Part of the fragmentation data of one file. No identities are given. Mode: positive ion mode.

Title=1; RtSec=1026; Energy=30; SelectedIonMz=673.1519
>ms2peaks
630.8041 105
587.2881 108
324.6659 204
246.1563 154
242.1501 148
201.0872 899
173.0923 999
155.0817 250
129.1024 248
102.0552 281
101.0712 98
86.0967 659
84.0810 110
84.0446 112

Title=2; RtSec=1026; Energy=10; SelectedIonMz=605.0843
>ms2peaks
605.3348 999
605.0841 787
604.6011 90
604.5389 17

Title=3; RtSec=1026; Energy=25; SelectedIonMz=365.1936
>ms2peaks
365.1931 999
360.9307 12
342.9205 17
341.9878 8
335.1825 22
318.9282 7
318.1757 7
317.1721 58
303.1566 19
234.9274 6
224.9394 17
206.9287 11
90.9765 5
80.9477 8

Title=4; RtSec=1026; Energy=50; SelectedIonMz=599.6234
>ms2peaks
191.0658 107
156.0287 145
136.0752 720
129.1018 189
119.0487 92
110.0232 214
102.0545 117
91.0538 113
88.0389 198
86.0960 999
84.0803 185
84.0439 125
70.0647 111
69.0694 93

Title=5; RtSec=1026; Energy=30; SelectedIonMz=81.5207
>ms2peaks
79.0543 25
79.0180 27
74.9754 14
67.0418 23
56.9649 999
55.0543 18
54.0339 43
53.0387 46

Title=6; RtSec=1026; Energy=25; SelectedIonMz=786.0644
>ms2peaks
332.1605 68
272.1606 293
261.1235 84
233.1287 113
202.1272 83
201.1236 999
184.0734 70
174.1321 66
173.1286 867
141.1025 46
120.0658 263
86.0968 218
74.0604 51
70.0655 130

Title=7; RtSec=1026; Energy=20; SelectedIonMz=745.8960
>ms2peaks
745.8957 999
741.8918 14
741.6432 19
741.3929 15
423.2349 28
352.1976 41
240.1177 8
239.1141 105
204.0979 10
195.0877 12

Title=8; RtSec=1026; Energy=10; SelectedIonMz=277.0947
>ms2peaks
277.2154 14
277.0947 999

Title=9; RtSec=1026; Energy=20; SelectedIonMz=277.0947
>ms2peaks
277.2156 9
277.0948 999

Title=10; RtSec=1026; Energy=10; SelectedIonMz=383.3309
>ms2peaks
383.3306 999
360.2489 9
359.9112 6

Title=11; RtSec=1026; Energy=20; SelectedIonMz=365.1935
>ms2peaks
365.1932 999
360.9309 14
342.9206 18
341.9872 6
335.1824 12
318.9260 16
317.1721 15
234.9272 10
224.9394 9
206.9287 5
80.9478 6

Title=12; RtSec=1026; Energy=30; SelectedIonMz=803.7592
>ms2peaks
414.2694 148
413.2661 999
325.1869 300
297.1920 300
244.1292 712
240.1343 147
226.1187 914
201.1234 180
199.1078 156
173.1285 518
143.0815 305
115.0867 230
74.0602 216
72.0809 243

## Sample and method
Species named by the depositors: Homo sapiens
Data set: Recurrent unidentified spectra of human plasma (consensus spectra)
